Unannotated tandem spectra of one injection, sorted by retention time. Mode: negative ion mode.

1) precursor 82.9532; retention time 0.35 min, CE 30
mz = [82.953,66.958]
intensity = [1.00,0.03]

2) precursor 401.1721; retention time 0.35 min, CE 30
mz = [401.172,194.082]
intensity = [1.00,0.37]

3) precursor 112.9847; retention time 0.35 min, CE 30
mz = [68.995,112.985]
intensity = [1.00,0.08]

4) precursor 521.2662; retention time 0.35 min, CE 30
mz = [521.266,458.271,220.098]
intensity = [1.00,0.02,0.01]

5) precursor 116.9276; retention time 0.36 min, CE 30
mz = [116.928,99.925]
intensity = [1.00,0.11]

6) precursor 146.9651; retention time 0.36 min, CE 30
mz = [61.987,61.955]
intensity = [1.00,0.02]

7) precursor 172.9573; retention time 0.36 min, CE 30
mz = [154.947,172.957]
intensity = [1.00,0.14]

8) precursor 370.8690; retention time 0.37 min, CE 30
mz = [370.869,352.858,292.892,274.881]
intensity = [1.00,0.17,0.02,0.01]

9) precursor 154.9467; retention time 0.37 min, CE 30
mz = [59.013,154.947,136.936,58.983]
intensity = [1.00,0.30,0.02,0.02]

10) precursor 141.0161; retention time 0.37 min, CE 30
mz = [59.013,141.020]
intensity = [1.00,0.12]

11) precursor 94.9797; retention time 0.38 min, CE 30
mz = [76.969,94.980,79.956]
intensity = [1.00,0.59,0.05]

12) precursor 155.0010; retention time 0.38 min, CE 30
mz = [59.013,136.936]
intensity = [1.00,0.02]

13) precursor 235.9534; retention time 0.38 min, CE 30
mz = [61.987,217.909,59.013]
intensity = [1.00,0.15,0.12]

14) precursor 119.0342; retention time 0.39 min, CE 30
mz = [79.956,61.987,55.939,93.034,105.962]
intensity = [1.00,0.22,0.03,0.03,0.03]

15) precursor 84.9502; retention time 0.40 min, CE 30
mz = [84.950,68.955,57.992]
intensity = [1.00,0.03,0.01]

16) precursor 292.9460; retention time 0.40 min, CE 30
mz = [274.881,232.925]
intensity = [1.00,0.17]

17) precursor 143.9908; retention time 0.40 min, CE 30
mz = [61.987]
intensity = [1.00]

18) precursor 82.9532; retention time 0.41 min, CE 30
mz = [82.953,66.958]
intensity = [1.00,0.04]

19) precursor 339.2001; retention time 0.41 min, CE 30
mz = [339.200,256.903]
intensity = [1.00,0.01]

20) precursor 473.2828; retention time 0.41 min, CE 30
mz = [473.283,457.250]
intensity = [1.00,0.01]

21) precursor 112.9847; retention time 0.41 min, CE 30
mz = [68.995,112.985]
intensity = [1.00,0.08]

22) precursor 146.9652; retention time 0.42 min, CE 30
mz = [61.987,146.965]
intensity = [1.00,0.02]

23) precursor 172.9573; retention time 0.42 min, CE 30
mz = [154.947,172.957]
intensity = [1.00,0.14]

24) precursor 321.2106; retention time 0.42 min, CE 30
mz = [321.211,96.959]
intensity = [1.00,0.08]

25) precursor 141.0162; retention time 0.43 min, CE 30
mz = [59.013,141.020]
intensity = [1.00,0.22]

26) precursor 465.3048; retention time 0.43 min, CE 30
mz = [465.305,96.959]
intensity = [1.00,0.19]

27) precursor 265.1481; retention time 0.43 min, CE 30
mz = [265.148,96.959]
intensity = [1.00,0.16]

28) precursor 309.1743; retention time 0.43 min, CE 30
mz = [309.174,96.959]
intensity = [1.00,0.06]

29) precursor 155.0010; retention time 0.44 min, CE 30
mz = [59.013,58.983]
intensity = [1.00,0.02]

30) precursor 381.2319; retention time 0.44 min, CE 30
mz = [381.232,96.959]
intensity = [1.00,0.03]

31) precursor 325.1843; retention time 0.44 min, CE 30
mz = [325.185,183.012]
intensity = [1.00,0.01]

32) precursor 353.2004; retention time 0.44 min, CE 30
mz = [353.200,96.959]
intensity = [1.00,0.04]

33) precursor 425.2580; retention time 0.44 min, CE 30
mz = [425.258,96.959,340.203]
intensity = [1.00,0.03,0.01]

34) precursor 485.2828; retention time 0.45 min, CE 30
mz = [485.283,124.007,373.202,469.253]
intensity = [1.00,0.04,0.01,0.01]

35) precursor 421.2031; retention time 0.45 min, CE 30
mz = [339.200]
intensity = [1.00]

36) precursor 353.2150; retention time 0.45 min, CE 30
mz = [96.959]
intensity = [1.00]

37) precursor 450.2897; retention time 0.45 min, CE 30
mz = [450.290,96.959]
intensity = [1.00,0.12]

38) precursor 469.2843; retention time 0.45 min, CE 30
mz = [469.284,96.959]
intensity = [1.00,0.03]

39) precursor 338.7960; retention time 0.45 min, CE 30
mz = [183.011]
intensity = [1.00]

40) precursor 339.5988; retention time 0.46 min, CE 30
mz = [183.011]
intensity = [1.00]

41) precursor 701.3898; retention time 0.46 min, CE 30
mz = [339.200]
intensity = [1.00]

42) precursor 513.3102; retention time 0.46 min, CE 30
mz = [513.311,96.959,339.200]
intensity = [1.00,0.03,0.01]

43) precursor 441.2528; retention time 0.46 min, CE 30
mz = [441.253,96.959]
intensity = [1.00,0.03]

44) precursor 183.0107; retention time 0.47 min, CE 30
mz = [183.012,119.049,79.956]
intensity = [1.00,0.04,0.01]

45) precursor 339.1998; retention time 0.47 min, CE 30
mz = [339.200,183.012]
intensity = [1.00,0.01]

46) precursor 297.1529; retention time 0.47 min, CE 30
mz = [297.153,183.011]
intensity = [1.00,0.01]

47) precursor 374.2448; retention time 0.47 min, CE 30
mz = [374.245]
intensity = [1.00]

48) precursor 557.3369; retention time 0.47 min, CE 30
mz = [557.337,96.959,339.200]
intensity = [1.00,0.03,0.01]

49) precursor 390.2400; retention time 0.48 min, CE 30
mz = [390.240,389.742]
intensity = [1.00,0.01]

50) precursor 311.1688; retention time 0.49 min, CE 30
mz = [311.169,274.882,292.892]
intensity = [1.00,0.01,0.01]

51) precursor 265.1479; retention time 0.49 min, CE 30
mz = [265.148,96.959,157.123]
intensity = [1.00,0.17,0.01]

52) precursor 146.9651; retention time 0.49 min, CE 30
mz = [61.987,146.965]
intensity = [1.00,0.02]

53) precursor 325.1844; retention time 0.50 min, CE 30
mz = [325.184,183.012]
intensity = [1.00,0.01]

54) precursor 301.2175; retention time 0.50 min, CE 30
mz = [301.218,283.207]
intensity = [1.00,0.03]

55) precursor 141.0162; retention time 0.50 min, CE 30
mz = [59.013,141.020]
intensity = [1.00,0.19]

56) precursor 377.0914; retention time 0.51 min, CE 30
mz = [298.117,297.113,293.179,360.155,254.127,96.959,351.158]
intensity = [1.00,0.05,0.03,0.02,0.02,0.02,0.02]

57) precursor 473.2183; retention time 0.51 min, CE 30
mz = [59.013,94.980]
intensity = [1.00,0.07]

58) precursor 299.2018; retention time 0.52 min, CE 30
mz = [299.202,298.868]
intensity = [1.00,0.01]

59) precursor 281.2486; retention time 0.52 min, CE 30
mz = [281.249]
intensity = [1.00]

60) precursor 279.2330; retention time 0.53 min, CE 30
mz = [279.233,261.223]
intensity = [1.00,0.01]

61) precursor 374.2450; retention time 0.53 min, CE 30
mz = [374.245,124.006]
intensity = [1.00,0.01]

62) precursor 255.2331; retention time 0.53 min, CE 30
mz = [255.233]
intensity = [1.00]

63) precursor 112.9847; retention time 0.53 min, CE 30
mz = [68.995,112.985]
intensity = [1.00,0.07]

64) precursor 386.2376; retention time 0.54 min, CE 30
mz = [386.238,124.007]
intensity = [1.00,0.02]

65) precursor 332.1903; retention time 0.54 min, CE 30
mz = [332.190,124.007]
intensity = [1.00,0.01]

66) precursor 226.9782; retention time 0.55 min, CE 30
mz = [112.985,68.995]
intensity = [1.00,0.28]

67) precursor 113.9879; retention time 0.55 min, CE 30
mz = [68.995,69.998,113.988]
intensity = [1.00,0.96,0.14]

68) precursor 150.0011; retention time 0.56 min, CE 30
mz = [150.001,149.882,150.117]
intensity = [1.00,0.01,0.01]

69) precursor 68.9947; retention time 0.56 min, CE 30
mz = [68.995,62.923,52.305]
intensity = [1.00,0.02,0.02]

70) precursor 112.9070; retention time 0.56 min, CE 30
mz = [68.995]
intensity = [1.00]

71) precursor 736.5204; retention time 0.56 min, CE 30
mz = [736.521]
intensity = [1.00]

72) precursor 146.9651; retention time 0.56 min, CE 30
mz = [61.987,61.956]
intensity = [1.00,0.02]

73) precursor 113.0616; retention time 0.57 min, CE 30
mz = [68.995]
intensity = [1.00]

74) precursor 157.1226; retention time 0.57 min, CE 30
mz = [157.123,59.013]
intensity = [1.00,0.02]

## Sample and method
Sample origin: Mus musculus
Acquired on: Thermo Q Exactive HF-X Orbitrap
Treatment: fasting 18 h
Extract: acetonitrile/methanol/water 4/4/2
Material: Liver
Genotype: hepatic Pptc7 knockout
Method: HILIC negative mode
Dataset: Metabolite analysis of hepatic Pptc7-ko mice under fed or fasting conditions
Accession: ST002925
